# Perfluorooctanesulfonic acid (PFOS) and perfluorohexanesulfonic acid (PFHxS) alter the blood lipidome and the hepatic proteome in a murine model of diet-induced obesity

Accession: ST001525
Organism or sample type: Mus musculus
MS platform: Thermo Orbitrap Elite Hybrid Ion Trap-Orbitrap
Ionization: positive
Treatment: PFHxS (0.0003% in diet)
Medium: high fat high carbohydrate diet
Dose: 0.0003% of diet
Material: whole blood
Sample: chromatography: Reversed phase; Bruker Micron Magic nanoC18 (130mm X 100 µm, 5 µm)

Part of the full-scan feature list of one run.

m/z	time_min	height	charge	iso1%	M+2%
647.164	50.20	2.4e4	-	-	-
795.219	50.20	2.3e4	-	-	-
787.108	50.20	2.3e4	1	55	-
563.164	50.20	2.2e4	-	-	-
549.057	50.20	2.1e4	-	-	-
985.231	50.20	2.0e4	1	79	56
1021.236	50.20	2.0e4	1	86	64
493.387	50.20	2.0e4	-	-	-
1295.362	50.20	2.0e4	1	79	55
623.076	50.20	2.0e4	-	-	-
552.226	50.20	1.9e4	-	-	-
796.219	50.20	1.9e4	1	69	-
714.091	50.20	1.9e4	1	58	-
662.180	50.20	1.8e4	-	-	-
840.174	50.20	1.8e4	-	-	-
684.201	50.20	1.8e4	-	-	-
593.121	50.20	1.7e4	-	-	-
623.614	50.20	1.7e4	-	-	-
761.202	50.20	1.6e4	-	-	-
604.139	50.20	1.6e4	-	-	-
825.212	50.20	1.5e4	1	69	-
504.594	50.20	1.5e4	-	-	-
414.057	50.20	1.5e4	-	-	-
771.078	50.20	1.4e4	-	-	-
489.092	50.27	5.0e4	1	40	-
563.109	50.27	1.7e4	-	-	-
601.177	50.34	1.3e5	1	47	29
471.095	50.34	4.7e4	-	-	-
980.275	50.34	3.6e4	1	77	67
452.076	50.34	1.7e4	-	-	-
924.267	50.40	1.7e5	1	89	-
459.136	50.40	3.4e4	-	-	-
839.173	50.40	2.3e4	-	-	-
1057.273	50.40	1.8e4	1	74	-
760.201	50.40	1.5e4	-	-	-
462.147	50.47	4.3e5	1	25	15
998.286	50.47	1.9e5	1	91	-
906.257	50.47	8.6e4	-	-	-
850.248	50.47	7.6e4	1	78	58
1146.323	50.47	5.4e4	1	101	85
834.217	50.47	5.1e4	1	77	53
1002.284	50.47	4.3e4	1	44	-
1221.342	50.47	4.2e4	1	94	69
1072.304	50.47	4.1e4	1	87	-
661.179	50.47	3.0e4	-	-	-
928.265	50.47	2.8e4	-	-	-
1075.304	50.47	2.4e4	1	45	-
483.076	50.47	2.4e4	1	36	30
541.120	50.47	2.0e4	-	-	-
646.204	50.47	1.8e4	-	-	-
837.197	50.47	1.6e4	-	-	-
836.196	50.47	1.6e4	-	-	-
470.099	50.52	1.5e5	-	-	-
603.138	50.52	2.5e4	-	-	-
790.245	50.52	1.8e4	-	-	-
932.200	50.59	2.3e4	1	86	51
352.340	50.73	6.0e5	1	16	-
373.098	50.80	5.9e5	1	3	1
397.117	50.80	1.6e4	-	-	-
776.232	50.87	3.9e6	1	73	61
691.137	50.87	1.5e6	1	57	34
686.181	50.87	1.1e6	1	55	35
478.190	50.87	3.9e5	1	21	8
760.584	50.87	2.6e5	1	44	8
786.598	50.87	1.1e5	1	49	-
806.566	50.87	9.7e4	1	52	18
797.159	50.87	9.1e4	1	62	53
758.568	50.87	8.8e4	1	42	-
803.168	50.87	6.5e4	1	62	44
788.614	50.87	6.0e4	1	49	11
669.154	50.87	5.2e4	1	61	46
753.611	50.87	3.8e4	1	45	-
746.604	50.87	3.7e4	1	49	-
782.566	50.87	3.3e4	1	43	-
812.614	50.87	2.5e4	-	-	-
768.553	50.87	2.3e4	1	49	-
734.568	50.87	1.9e4	1	36	-
724.196	50.87	1.8e4	1	70	46
810.598	50.87	1.8e4	1	47	-
780.551	50.87	1.5e4	-	-	-
707.110	50.87	1.4e4	1	72	-
785.585	50.93	2.5e4	-	-	-
790.556	50.93	1.5e4	-	-	-
568.339	51.21	5.6e4	1	37	-
784.583	51.21	5.3e4	-	-	-
703.573	51.21	1.4e4	-	-	-
366.373	51.41	8.0e4	1	19	-
494.324	51.48	2.7e4	1	20	-
542.321	51.48	1.8e4	-	-	-
566.320	51.69	2.2e4	-	-	-
468.308	51.69	1.5e4	1	25	-
544.339	51.76	1.5e5	1	20	-
399.080	51.84	8.9e4	2	67	-
393.086	52.19	3.9e4	1	10	-
451.164	52.35	2.9e5	1	19	-
473.146	52.35	1.3e5	1	15	2
433.153	52.38	1.8e4	1	18	-
494.324	52.54	2.0e4	1	25	-
476.313	52.60	1.4e4	-	-	-
369.351	52.68	1.5e5	1	27	3
